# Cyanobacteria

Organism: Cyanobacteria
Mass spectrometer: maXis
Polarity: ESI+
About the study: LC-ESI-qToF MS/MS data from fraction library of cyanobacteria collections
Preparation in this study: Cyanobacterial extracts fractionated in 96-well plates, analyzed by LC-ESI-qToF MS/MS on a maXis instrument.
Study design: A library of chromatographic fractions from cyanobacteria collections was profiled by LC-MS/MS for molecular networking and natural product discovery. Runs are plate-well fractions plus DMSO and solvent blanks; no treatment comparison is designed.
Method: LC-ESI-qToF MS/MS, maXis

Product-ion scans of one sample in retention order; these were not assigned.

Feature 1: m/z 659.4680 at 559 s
No.,mass/charge,abundance
1,659.4714,100
2,229.0654,4
3,129.0660,3
4,301.2104,3
5,103.0589,3
6,105.0669,3
7,350.2256,3
8,641.3661,3
9,553.4108,3
10,97.0668,3
11,657.3933,3
12,360.2829,3
13,335.1349,2
14,403.7575,2
15,286.3042,2
16,426.7849,2
17,333.2031,2
18,420.1294,2
19,456.8351,2
20,336.1411,2
21,641.5327,2
22,369.1430,2

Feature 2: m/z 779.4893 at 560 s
No.,mass/charge,abundance
1,779.4917,100
2,469.2774,30
3,301.0892,16
4,373.1078,15
5,541.2969,14
6,201.0372,11
7,693.4177,11
8,641.3818,11
9,470.2783,11
10,349.2360,10
11,611.3687,10
12,644.3790,10
13,181.0530,9
14,762.4834,8
15,185.0442,8
16,424.3512,7
17,761.4756,7
18,385.1841,7
19,315.1858,7
20,485.2302,7
21,560.2846,7
22,315.1035,7

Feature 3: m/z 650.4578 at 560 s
No.,mass/charge,abundance
1,650.4622,100
2,450.3237,13
3,390.2948,12
4,534.3416,9
5,648.5189,9
6,616.4237,8
7,615.4271,8
8,647.4269,8
9,347.1520,7
10,319.1895,7
11,648.4446,7
12,451.3459,6
13,489.3771,6
14,116.9766,6
15,391.2185,6
16,632.4504,6
17,174.0612,6
18,242.8988,6
19,313.2703,6
20,335.2626,6
21,512.5224,6
22,158.9633,6

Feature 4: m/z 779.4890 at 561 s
No.,mass/charge,abundance
1,779.4912,100
2,469.2765,14
3,541.2979,9
4,301.0903,8
5,612.3779,8
6,761.4802,8
7,661.1837,6
8,373.1102,6
9,644.3740,6
10,385.1844,5
11,611.3719,4
12,641.3832,4
13,285.2423,4
14,762.4844,4
15,470.2846,4
16,613.3821,4
17,315.1038,3
18,555.3113,3
19,542.3018,3
20,443.1862,3
21,528.2846,3
22,560.2836,3

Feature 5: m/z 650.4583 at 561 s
No.,mass/charge,abundance
1,650.4578,100
2,534.3429,12
3,168.0994,10
4,450.3171,10
5,648.4349,9
6,392.2668,8
7,150.0710,7
8,133.0599,7
9,633.4080,7
10,647.4514,7
11,240.9015,6
12,295.1265,6
13,146.0686,6
14,449.2550,6
15,224.1300,6
16,391.3001,6
17,399.2219,6
18,184.8878,6
19,586.4659,6
20,139.0070,6
21,333.3039,5
22,264.2553,5

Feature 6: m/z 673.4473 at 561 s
No.,mass/charge,abundance
1,673.4484,100
2,670.4899,4
3,613.4258,3
4,152.0952,3
5,335.1293,3
6,416.2372,2
7,641.8082,2
8,655.4412,2
9,350.2805,2
10,567.3811,2
11,448.2515,2
12,291.1599,2
13,671.8973,2
14,379.8648,2
15,486.4784,2
16,670.4529,2
17,272.2121,2
18,412.8979,2
19,507.4064,2
20,590.4250,2
21,413.7436,2
22,468.8962,2

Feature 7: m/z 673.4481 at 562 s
No.,mass/charge,abundance
1,673.4503,100
2,335.1272,4
3,527.3888,4
4,660.3535,4
5,669.4460,3
6,202.1299,3
7,463.3319,3
8,613.4367,2
9,170.0483,2
10,210.0673,2
11,229.0675,2
12,671.4114,2
13,148.1109,2
14,315.2032,2
15,466.5334,2
16,189.0764,2
17,337.2475,2
18,381.7256,2
19,318.8818,2
20,281.1876,2
21,406.1960,2
22,529.2556,2

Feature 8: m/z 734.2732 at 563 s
No.,mass/charge,abundance
1,647.1684,100
2,648.1731,30
3,649.1709,19
4,285.2424,12
5,479.3723,10
6,367.2594,8
7,732.5087,8
8,734.2697,8
9,205.1246,8
10,485.2776,7
11,489.1560,7
12,223.0766,7
13,313.2874,7
14,409.3309,7
15,379.1246,7
16,494.5606,7
17,720.3605,6
18,117.0668,6
19,189.1668,6
20,446.3114,6
21,650.1900,6
22,586.1243,6

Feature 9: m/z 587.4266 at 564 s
No.,mass/charge,abundance
1,587.4252,100
2,333.2046,10
3,273.1718,8
4,256.2635,8
5,568.4780,8
6,585.4158,7
7,287.2437,7
8,285.2365,6
9,578.8655,6
10,111.0411,6
11,506.3351,6
12,225.1801,6
13,567.3423,6
14,584.4078,6
15,277.2197,6
16,521.3109,6
17,242.9322,5
18,348.2495,5
19,525.1740,5
20,538.8265,5
21,585.3145,5
22,142.9344,5

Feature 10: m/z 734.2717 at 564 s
No.,mass/charge,abundance
1,647.1684,100
2,648.1768,44
3,285.2421,27
4,649.1789,18
5,494.5700,17
6,559.4307,14
7,313.2705,12
8,519.4087,11
9,734.2653,10
10,646.1670,9
11,522.5910,8
12,731.4875,8
13,133.1035,7
14,319.2014,7
15,455.7794,7
16,439.3360,6
17,665.3919,6
18,732.4024,6
19,146.1167,6
20,577.4410,6
21,123.1166,6
22,197.0963,6

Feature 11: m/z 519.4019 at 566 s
No.,mass/charge,abundance
1,519.4009,100
2,142.9385,68
3,285.2396,64
4,496.3650,40
5,265.2652,39
6,501.3929,38
7,517.5337,37
8,146.1140,36
9,303.2435,36
10,133.1010,34
11,313.1949,31
12,486.3853,31
13,179.1093,31
14,192.1811,31
15,270.3150,31
16,293.2074,30
17,358.2214,29
18,273.1778,28
19,496.3162,28
20,389.7295,28
21,419.1774,28
22,291.2035,27

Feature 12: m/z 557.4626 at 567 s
No.,mass/charge,abundance
1,557.4650,100
2,411.3853,7
3,393.3701,5
4,351.3657,5
5,478.3958,4
6,278.2217,4
7,136.9218,4
8,149.1397,4
9,412.4253,4
10,285.2384,4
11,408.0996,4
12,333.3551,3
13,219.1758,3
14,550.4019,3
15,197.1384,3
16,332.2259,3
17,337.3060,3
18,177.1653,3
19,232.9064,3
20,331.2290,3
21,334.2497,3
22,401.2890,3

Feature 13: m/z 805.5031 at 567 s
No.,mass/charge,abundance
1,805.5058,100
2,803.4888,37
3,715.3922,20
4,495.2802,17
5,331.1888,13
6,301.0855,12
7,569.2904,12
8,676.4277,11
9,311.2509,11
10,423.2553,11
11,418.1158,10
12,686.4369,10
13,471.2182,10
14,498.3062,10
15,243.0783,9
16,468.1255,9
17,411.1678,9
18,717.4022,9
19,411.2741,9
20,469.2742,9
21,335.1418,8
22,522.3121,8

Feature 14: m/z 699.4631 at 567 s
No.,mass/charge,abundance
1,699.4635,100
2,430.9154,6
3,335.1332,4
4,226.9449,4
5,424.9052,4
6,602.3535,3
7,362.9279,3
8,449.2428,3
9,285.2371,3
10,694.5015,3
11,696.3700,3
12,685.5038,3
13,420.2184,3
14,697.5222,3
15,615.8715,3
16,275.2188,2
17,563.3273,2
18,171.1167,2
19,294.9388,2
20,158.9656,2
21,255.1244,2
22,348.2685,2

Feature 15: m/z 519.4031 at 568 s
No.,mass/charge,abundance
1,516.4039,100
2,270.3144,82
3,142.9373,72
4,121.1000,58
5,479.2799,55
6,117.0689,54
7,490.3497,52
8,404.8093,50
9,181.1774,49
10,516.5441,49
11,388.9261,48
12,343.1837,46
13,182.1136,44
14,277.1869,44
15,449.0867,42
16,171.1037,41
17,239.1410,40
18,477.0125,40
19,158.9731,39
20,267.1918,39
21,285.2446,39
22,312.9000,39

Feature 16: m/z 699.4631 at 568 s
No.,mass/charge,abundance
1,699.4671,100
2,697.4852,6
3,430.9111,6
4,697.4315,4
5,158.9632,3
6,315.1945,3
7,477.3608,3
8,553.4028,3
9,684.7022,3
10,237.2214,3
11,630.8844,3
12,696.5231,3
13,682.3190,3
14,229.0653,3
15,170.0666,3
16,460.7826,3
17,180.0892,3
18,306.7485,3
19,156.1004,2
20,474.3535,2
21,359.1917,2
22,466.8780,2

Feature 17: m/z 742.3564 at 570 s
No.,mass/charge,abundance
1,724.3494,100
2,725.3485,51
3,742.3589,46
4,634.3149,43
5,465.2343,23
6,622.3174,22
7,650.3204,19
8,726.3553,18
9,740.4945,18
10,624.3347,16
11,636.3201,16
12,501.2340,16
13,635.3171,16
14,706.3470,16
15,651.3157,15
16,446.2443,13
17,578.3205,13
18,652.3227,13
19,226.9468,13
20,146.0351,12
21,623.3408,12
22,625.3314,12

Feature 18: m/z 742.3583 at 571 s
No.,mass/charge,abundance
1,724.3492,100
2,725.3503,44
3,742.3569,30
4,634.3143,22
5,487.2031,17
6,650.3057,17
7,726.3539,14
8,336.8562,13
9,635.3219,13
10,503.2392,12
11,739.5148,12
12,501.2336,12
13,739.4285,11
14,678.3100,11
15,653.3345,10
16,543.4520,9
17,121.1053,9
18,380.2141,9
19,603.8926,8
20,205.1660,8
21,525.2881,8
22,251.1028,8

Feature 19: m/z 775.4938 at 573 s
No.,mass/charge,abundance
1,775.4911,100
2,541.3138,14
3,469.3014,13
4,645.2603,10
5,677.4030,10
6,301.1785,9
7,693.3373,9
8,355.1905,9
9,511.2855,9
10,209.1824,8
11,637.3851,8
12,183.1059,8
13,591.5751,8
14,117.0688,8
15,260.2489,8
16,267.0874,8
17,532.3411,8
18,495.5838,8
19,716.4655,8
20,762.4758,8
21,386.1829,7
22,635.4105,7

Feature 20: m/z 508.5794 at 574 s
No.,mass/charge,abundance
1,508.5820,100
2,506.5569,11
3,159.0774,10
4,233.0702,10
5,367.1599,10
6,492.5642,9
7,309.1124,9
8,506.2724,9
9,374.1761,9
10,173.9846,8
11,209.1968,8
12,252.2647,8
13,396.1934,8
14,124.0082,8
15,323.1500,8
16,464.5104,8
17,219.1226,7
18,235.1501,7
19,242.1108,7
20,412.3481,7
21,228.0775,7
22,309.2488,7

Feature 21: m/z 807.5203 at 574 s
No.,mass/charge,abundance
1,807.5222,100
2,805.5045,26
3,497.3091,9
4,495.2910,7
5,551.2782,4
6,333.2022,3
7,719.4334,3
8,804.4882,3
9,591.3096,3
10,678.4337,3
11,498.3147,3
12,679.4182,3
13,710.4238,3
14,677.4024,2
15,313.2697,2
16,709.4160,2
17,315.0952,2
18,567.3146,2
19,638.4058,2
20,311.2519,2
21,226.9515,2
22,542.8123,2

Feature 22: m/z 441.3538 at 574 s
No.,mass/charge,abundance
1,441.3545,100
2,438.4081,9
3,351.1716,7
4,402.7451,7
5,438.7290,6
6,178.0831,6
7,238.1693,6
8,184.8852,5
9,238.9532,5
10,161.9658,5
11,147.1170,5
12,363.1401,5
13,438.1830,5
14,369.7811,5
15,158.9630,4
16,286.1689,4
17,382.2429,4

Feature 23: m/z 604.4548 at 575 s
No.,mass/charge,abundance
1,604.4490,100
2,601.4889,48
3,105.0687,23
4,602.4363,20
5,376.2833,19
6,378.2716,15
7,331.1819,14
8,203.1073,13
9,255.1053,13
10,379.1965,12
11,422.3140,12
12,436.3024,11
13,291.2315,11
14,574.1969,11
15,286.2292,11
16,322.2314,11
17,324.2389,11
18,333.2860,11
19,213.0839,10
20,588.5167,10
21,229.1882,10
22,318.2174,10

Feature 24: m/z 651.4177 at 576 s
No.,mass/charge,abundance
1,651.4203,100
2,370.1851,5
3,585.4149,4
4,371.1915,3
5,607.3989,2
6,274.2126,2
7,649.4395,2
8,583.3927,2
9,369.1754,2
10,586.4110,2
11,304.2261,2
12,608.3962,2
13,587.4170,2
14,648.4625,1
15,649.3665,1
16,305.2266,1
17,611.3306,1
18,445.2691,1
19,632.4315,1
20,185.1315,1
21,291.2233,1
22,533.8396,1

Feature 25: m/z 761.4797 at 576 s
No.,mass/charge,abundance
1,761.4810,100
2,469.2744,30
3,311.2527,14
4,533.2703,11
5,470.2785,11
6,534.2775,10
7,583.4497,10
8,740.5632,10
9,133.1013,8
10,285.2423,8
11,719.3030,8
12,135.1158,8
13,171.0724,8
14,758.4969,7
15,469.4138,7
16,623.4103,7
17,171.1062,7
18,226.9551,7
19,256.0630,7
20,490.2790,7
21,707.5755,7
22,714.5334,7

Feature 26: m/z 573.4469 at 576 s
No.,mass/charge,abundance
1,573.4491,100
2,275.2065,8
3,571.3867,6
4,317.2050,4
5,571.4321,4
6,555.8409,3
7,207.1351,3
8,300.2054,3
9,293.2321,3
10,453.3313,3
11,235.1259,3
12,437.1420,3
13,173.0906,3
14,318.2174,3
15,145.0578,3
16,207.1752,3
17,211.1475,3
18,320.9789,3
19,432.8663,3
20,148.1181,3
21,229.1189,3
22,435.3415,3

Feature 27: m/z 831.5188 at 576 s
No.,mass/charge,abundance
1,831.5205,100
2,743.4299,33
3,829.5130,17
4,761.4709,17
5,371.1630,14
6,519.2963,13
7,703.4068,13
8,745.4415,13
9,633.3588,12
10,744.4379,12
11,310.2334,11
12,288.9276,11
13,413.2056,11
14,647.3736,11
15,373.1105,11
16,236.1983,11
17,353.7723,10
18,293.9277,9
19,617.4678,9
20,397.0816,9
21,594.3687,9
22,333.2133,9

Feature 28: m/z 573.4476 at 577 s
No.,mass/charge,abundance
1,573.4476,100
2,219.1346,3
3,301.1650,2
4,527.8600,2
5,335.2693,2
6,159.1137,2
7,189.0819,2
8,205.1206,2
9,142.9354,2
10,571.4723,2
11,109.0993,2
12,125.0968,2
13,275.2064,2
14,279.2006,2
15,226.9549,2
16,272.2189,2
17,562.4490,2
18,277.2200,2
19,120.0815,2
20,223.1451,2
21,333.2098,2
22,157.1015,2

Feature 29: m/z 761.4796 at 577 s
No.,mass/charge,abundance
1,761.4791,100
2,469.2814,31
3,311.2579,31
4,226.9534,17
5,545.4216,16
6,349.2386,12
7,498.3506,10
8,586.4570,10
9,729.4814,10
10,712.5347,9
11,759.4200,9
12,158.9628,9
13,47.9301,9
14,243.0818,9
15,470.2806,9
16,740.5230,9
17,246.1570,8
18,337.2694,8
19,383.2632,8
20,281.0908,8
21,315.2087,8
22,431.0009,8

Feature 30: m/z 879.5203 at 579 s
No.,mass/charge,abundance
1,879.5211,100
2,877.5057,18
3,543.2900,11
4,670.3584,11
5,808.5286,11
6,833.4805,11
7,710.4081,10
8,672.3404,8
9,226.9501,8
10,301.0923,7
11,834.4945,7
12,861.5068,7
13,493.3791,7
14,809.5250,6
15,791.4213,6
16,166.1055,6
17,751.4369,6
18,481.2906,6
19,795.4713,6
20,305.1501,6
21,241.1148,5
22,711.4018,5

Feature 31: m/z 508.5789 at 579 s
No.,mass/charge,abundance
1,508.5804,100
2,237.1322,10
3,493.7933,9
4,490.4641,8
5,121.0649,8
6,220.9354,8
7,271.3198,8
8,411.3628,7
9,107.0817,7
10,256.1490,7
11,256.3019,7
12,133.0876,7
13,335.2583,7
14,270.3142,7
15,270.2717,6
16,154.0876,6
17,268.9710,6
18,306.9100,6
19,436.2145,6
20,478.2607,6
21,506.3682,6
22,331.2977,6

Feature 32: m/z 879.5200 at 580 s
No.,mass/charge,abundance
1,879.5229,100
2,877.5089,21
3,794.4474,12
4,793.4438,11
5,543.2983,9
6,877.5745,9
7,711.4045,8
8,751.3936,8
9,752.4487,8
10,671.3823,8
11,807.5276,8
12,829.5127,7
13,545.3012,7
14,315.1073,6
15,876.5865,6
16,861.5127,6
17,383.3249,6
18,809.4868,6
19,458.3578,6
20,244.0968,5
21,525.3151,5
22,630.3345,5

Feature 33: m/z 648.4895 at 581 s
No.,mass/charge,abundance
1,335.0866,100
2,648.4846,87
3,370.1855,83
4,645.4310,81
5,330.8917,71
6,362.9188,71
7,150.0719,69
8,308.1017,69
9,396.1813,69
10,321.2135,65
11,156.0453,64
12,159.1159,64
13,294.2380,64
14,630.4678,63
15,123.1121,61
16,463.2541,61
17,607.3404,61
18,359.2247,60
19,367.1462,60
20,498.9098,60
21,645.5197,60
22,231.1324,59

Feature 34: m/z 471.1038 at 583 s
No.,mass/charge,abundance
1,471.1037,100
2,172.1148,10
3,116.0550,5
4,468.3754,4
5,468.5396,4
6,468.4455,3
7,173.1125,3
8,468.3947,3
9,287.0369,2
10,469.3192,2
11,452.3401,2
12,286.0361,2
13,426.3934,2
14,415.2432,2
15,469.5451,2
16,467.3820,2
17,468.4870,2
18,125.1368,2
19,298.1604,2
20,418.4697,2
21,109.0930,2
22,307.1909,2

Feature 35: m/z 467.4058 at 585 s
No.,mass/charge,abundance
1,467.4071,100
2,162.9068,2
3,116.0523,2
4,172.1148,1
5,184.8851,1
6,434.4785,1
7,240.2656,1
8,271.3230,1
9,144.1506,1
10,245.9882,1
11,344.2240,1
12,415.2349,1
13,286.0308,1
14,251.0586,1
15,465.2314,1

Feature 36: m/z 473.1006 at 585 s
No.,mass/charge,abundance
1,471.1045,100
2,473.1015,80
3,172.1154,35
4,116.0516,32
5,471.3521,11
6,205.0948,9
7,199.9849,8
8,471.0493,8
9,150.0891,7
10,470.4130,7
11,270.0273,7
12,313.2730,7
13,117.0581,7
14,286.0421,7
15,377.6880,7
16,191.1400,6
17,396.1618,6
18,271.0280,6
19,137.1337,6
20,207.1465,6
21,300.2536,6
22,445.1262,6

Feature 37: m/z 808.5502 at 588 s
No.,mass/charge,abundance
1,808.5529,100
2,348.2892,29
3,640.3982,25
4,203.0520,25
5,312.1185,25
6,201.0376,20
7,313.1284,19
8,582.3602,19
9,526.3209,19
10,805.5136,16
11,226.9444,15
12,419.3360,15
13,611.4036,14
14,418.3234,13
15,790.5673,13
16,805.5911,13
17,806.5153,12
18,641.4131,12
19,497.3136,11
20,630.4963,11
21,677.3997,10
22,314.1302,9

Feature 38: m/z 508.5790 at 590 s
No.,mass/charge,abundance
1,508.5819,100
2,236.2341,22
3,492.4390,17
4,173.1325,9
5,395.9878,8
6,232.1233,8
7,492.2334,8
8,196.1253,8
9,121.0977,8
10,256.2974,7
11,167.0663,7
12,437.6957,7
13,254.0542,7
14,460.4061,7
15,497.7953,7
16,285.2438,7
17,442.4053,7
18,494.4571,7
19,237.2395,7
20,271.3199,7
21,505.8072,7
22,224.2402,6

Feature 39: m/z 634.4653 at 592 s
No.,mass/charge,abundance
1,559.2688,100
2,560.2705,44
3,619.2896,31
4,587.2648,30
5,620.2930,21
6,473.2299,18
7,634.4600,14
8,226.9473,14
9,549.2827,13
10,486.2112,12
11,485.2313,11
12,561.2825,11
13,513.2240,10
14,591.2843,10
15,422.2493,10
16,499.2042,9
17,545.2576,9
18,588.2615,9
19,478.2502,8
20,475.2515,7
21,476.2263,7
22,487.1998,7

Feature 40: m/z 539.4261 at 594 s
No.,mass/charge,abundance
1,539.4271,100
2,537.6138,19
3,536.6091,16
4,503.8130,8
5,123.1212,8
6,335.0001,8
7,226.9561,7
8,158.9656,7
9,468.1601,7
10,467.3465,7
11,184.9963,7
12,419.3703,7
13,472.9005,7
14,224.8878,6
15,264.2945,6
16,344.2096,6
17,301.2860,6
18,263.2504,6
19,280.2140,6
20,205.1292,6
21,531.3091,6
22,537.3083,6

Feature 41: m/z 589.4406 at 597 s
No.,mass/charge,abundance
1,589.4437,100
2,587.4274,50
3,333.2018,6
4,315.1898,4
5,424.4402,4
6,586.4959,4
7,554.8606,4
8,423.4141,3
9,320.8600,3
10,334.2020,3
11,494.7456,3
12,586.4435,3
13,314.2150,3
14,320.6832,3
15,319.2646,3
16,554.3732,3
17,348.3284,3
18,400.6559,3
19,564.3253,3
20,277.2337,2
21,278.1790,2
22,317.2106,2

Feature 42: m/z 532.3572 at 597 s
No.,mass/charge,abundance
1,532.3557,100
2,529.4138,26
3,530.4021,21
4,529.8804,19
5,516.4360,16
6,530.5337,16
7,465.2260,15
8,226.9523,12
9,440.7707,12
10,521.3873,11
11,500.8337,11
12,393.1892,11
13,272.2160,10
14,313.2491,10
15,526.3436,10
16,279.2622,10
17,221.1341,10
18,275.1966,9
19,381.4014,9
20,491.3382,9
21,527.2985,9
22,386.3638,9

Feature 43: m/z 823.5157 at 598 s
No.,mass/charge,abundance
1,823.5165,100
2,567.2740,8
3,349.1985,8
4,821.5336,7
5,568.2812,5
6,497.3140,4
7,498.3171,3
8,819.5284,3
9,243.0833,2
10,774.3107,2
11,622.4782,2
12,277.1817,2
13,820.5315,2
14,618.4640,2
15,249.1576,2
16,569.2886,2
17,596.4745,2
18,820.3493,2
19,820.7061,2
20,231.1600,2
21,243.1652,2
22,313.0690,2

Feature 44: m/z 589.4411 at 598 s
No.,mass/charge,abundance
1,589.4434,100
2,587.4284,50
3,555.4887,13
4,334.2023,11
5,233.1828,10
6,587.5094,10
7,142.9347,10
8,568.4691,10
9,128.0638,8
10,333.1982,8
11,332.3130,8
12,487.3353,8
13,271.2051,7
14,555.8481,7
15,142.0768,7
16,570.4379,7
17,173.1352,7
18,184.8852,7
19,203.1442,7
20,278.2510,7
21,221.1574,7
22,235.1504,7

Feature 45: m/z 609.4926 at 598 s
No.,mass/charge,abundance
1,609.4939,100
2,607.3929,13
3,329.2433,8
4,337.1738,6
5,122.0590,6
6,591.2819,5
7,358.2112,5
8,524.8325,5
9,553.3054,5
10,589.5070,5
11,133.1128,5
12,249.1513,5
13,264.1617,5
14,282.2867,5
15,607.9546,5
16,343.2316,4
17,590.4669,4
18,301.1771,4
19,331.1819,4
20,105.0687,4
21,328.3014,4
22,498.9106,4

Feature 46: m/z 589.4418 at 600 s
No.,mass/charge,abundance
1,589.4453,100
2,587.4301,12
3,333.2040,7
4,315.1901,3
5,586.3988,2
6,334.2042,2
7,555.4940,2
8,554.2483,2
9,586.5169,2
10,587.5471,2
11,149.1377,2
12,140.1079,2
13,333.0690,2
14,480.1007,2
15,139.1131,2
16,143.0825,2
17,323.3158,2
18,126.0629,2
19,449.2440,1
20,137.1342,1
21,171.0989,1
22,414.3283,1

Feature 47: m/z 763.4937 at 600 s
No.,mass/charge,abundance
1,763.4999,100
2,469.2778,25
3,535.2849,12
4,489.2493,11
5,317.2094,8
6,519.3007,7
7,495.3041,5
8,467.2529,5
9,520.3014,5
10,470.2762,4
11,583.4419,4
12,226.9585,4
13,323.9496,4
14,213.0235,4
15,370.1862,4
16,134.0241,4
17,490.2455,4
18,352.2614,4
19,625.7068,4
20,177.1578,3
21,277.2174,3
22,261.2236,3

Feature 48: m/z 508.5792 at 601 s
No.,mass/charge,abundance
1,508.5816,100
2,505.3521,11
3,506.1086,8
4,506.3459,7
5,302.1786,7
6,188.1039,7
7,439.2473,7
8,256.0797,7
9,257.1893,6
10,353.2083,6
11,200.2024,6
12,239.0493,6
13,246.2294,6
14,499.8504,6
15,256.3027,6
16,491.4314,6
17,473.4384,6
18,385.3594,6
19,271.3108,6
20,429.3095,6
21,244.1600,5
22,414.7822,5

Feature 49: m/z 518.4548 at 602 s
No.,mass/charge,abundance
1,262.2550,100
2,396.6504,84
3,518.4542,77
4,440.4576,73
5,251.1824,67
6,188.0792,62
7,515.3450,62
8,120.0904,58
9,210.1485,58
10,122.0922,57
11,280.2545,56
12,373.7155,54
13,165.0840,53
14,295.1479,52
15,425.2692,52
16,270.3181,51
17,122.1098,48
18,203.1787,48
19,226.9374,48
20,105.0690,47
21,516.5181,47
22,243.9392,46

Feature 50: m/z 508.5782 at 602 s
No.,mass/charge,abundance
1,508.5828,100
2,506.2910,10
3,267.1078,9
4,177.1604,8
5,314.7341,8
6,236.2509,8
7,157.0370,8
8,492.4863,8
9,373.2385,7
10,100.9663,7
11,217.0804,7
12,306.9092,7
13,442.3896,7
14,506.4398,7
15,262.2507,6
16,288.9135,6
17,505.4861,6
18,451.7827,6
19,178.0968,6
20,285.2915,6
21,159.1140,6
22,258.3108,6

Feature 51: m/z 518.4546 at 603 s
No.,mass/charge,abundance
1,518.4578,100
2,480.4047,71
3,431.3935,69
4,401.2012,67
5,151.0759,62
6,262.2534,62
7,503.4822,62
8,275.1956,60
9,417.2249,60
10,121.0627,57
11,194.0791,57
12,515.3577,57
13,468.4183,56
14,210.0644,54
15,236.1189,54
16,263.2535,54
17,433.4090,54
18,280.1872,53
19,516.5130,51
20,207.9035,49
21,482.1032,49
22,270.3074,47

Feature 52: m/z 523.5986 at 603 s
No.,mass/charge,abundance
1,523.5992,100
2,270.3173,9
3,520.4767,8
4,253.8766,7
5,520.5840,7
6,288.9230,6
7,503.4554,6
8,516.1053,5
9,234.2417,5
10,268.3023,5
11,488.8303,5
12,488.3376,5
13,171.1245,5
14,271.3199,5
15,264.1840,5
16,347.2552,5
17,455.3099,5
18,467.0107,5
19,467.3463,4
20,481.3868,4
21,489.2940,4
22,516.0194,4

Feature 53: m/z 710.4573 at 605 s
No.,mass/charge,abundance
1,710.4590,100
2,591.2602,23
3,454.2585,14
4,559.2453,14
5,592.2679,12
6,707.4724,8
7,411.2299,8
8,532.4935,8
9,286.2466,8
10,470.2123,8
11,105.0710,8
12,346.2436,8
13,202.9883,7
14,542.2332,7
15,594.2576,7
16,633.4863,7
17,455.2694,7
18,694.5263,7
19,595.8841,7
20,158.9657,6
21,515.2393,6
22,255.2009,6

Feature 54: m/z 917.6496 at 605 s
No.,mass/charge,abundance
1,917.6547,100
2,591.2726,9
3,226.9598,8
4,466.5638,6
5,254.0385,6
6,742.6110,6
7,561.2980,6
8,648.3556,6
9,339.2866,6
10,474.9241,6
11,390.2738,6
12,521.2414,6
13,787.8224,6
14,213.1625,5
15,263.1729,5
16,306.9017,5
17,451.3083,5
18,494.8735,5
19,559.4558,5
20,595.3983,5
21,660.3967,5
22,257.2015,5

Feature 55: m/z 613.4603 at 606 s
No.,mass/charge,abundance
1,613.4612,100
2,611.4260,39
3,355.1869,8
4,337.1765,5
5,610.5060,5
6,318.2895,5
7,217.0822,4
8,611.5042,3
9,333.2036,3
10,339.2645,3
11,356.1868,3
12,165.0274,2
13,301.2115,2
14,317.2847,2
15,305.2198,2
16,223.1005,2
17,320.2659,2
18,334.2120,2
19,357.1987,2
20,375.2322,2
21,140.9876,2
22,161.1336,2

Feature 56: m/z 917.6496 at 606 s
No.,mass/charge,abundance
1,917.6498,100
2,226.9483,11
3,599.4239,10
4,258.1471,8
5,649.4606,7
6,508.5492,6
7,372.1657,6
8,394.2155,6
9,831.5516,6
10,832.0338,6
11,397.0024,6
12,473.2424,6
13,257.2430,6
14,451.9854,6
15,601.4697,6
16,824.1127,6
17,535.2203,6
18,741.0585,6
19,847.5374,6
20,331.1783,5
21,366.1390,5
22,848.7083,5

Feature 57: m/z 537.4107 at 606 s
No.,mass/charge,abundance
1,537.4141,100
2,535.4584,27
3,534.4520,13
4,262.2505,13
5,160.1145,11
6,519.4578,11
7,139.1151,10
8,190.1700,10
9,535.3362,9
10,453.7842,8
11,128.1449,8
12,196.1420,8
13,285.8291,8
14,243.1373,8
15,278.7931,8
16,377.8585,7
17,194.9314,7
18,534.3760,7
19,142.0294,7
20,260.2332,7
21,242.2257,7
22,381.3952,7

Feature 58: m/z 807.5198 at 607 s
No.,mass/charge,abundance
1,807.5220,100
2,497.3068,8
3,789.5113,8
4,805.5054,7
5,494.5636,7
6,640.4153,6
7,385.1800,5
8,569.3274,5
9,301.0891,4
10,790.5180,4
11,639.3912,4
12,373.1085,4
13,669.4162,3
14,498.3134,3
15,357.1563,3
16,583.3472,3
17,313.2748,3
18,672.4116,2
19,201.0327,2
20,495.5741,2
21,423.2652,2
22,485.2349,2

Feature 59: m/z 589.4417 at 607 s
No.,mass/charge,abundance
1,589.4449,100
2,587.4222,18
3,184.8851,13
4,252.8745,11
5,411.4262,11
6,91.0581,9
7,333.2567,8
8,586.4172,8
9,456.8624,8
10,333.2089,7
11,220.9353,7
12,306.1451,7
13,426.2905,7
14,446.8452,7
15,585.8588,7
16,335.2581,6
17,339.1615,6
18,151.0855,6
19,257.1565,6
20,147.1096,6
21,171.1257,6
22,277.1402,6

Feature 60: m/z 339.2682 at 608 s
No.,mass/charge,abundance
1,339.2685,100
2,266.1181,20
3,258.8605,10
4,228.1136,10
5,152.1443,9
6,274.1365,9
7,258.1204,8
8,273.1291,7
9,200.9458,7
10,202.8718,7
11,236.1125,7
12,231.1235,7
13,158.9679,7
14,337.2010,6
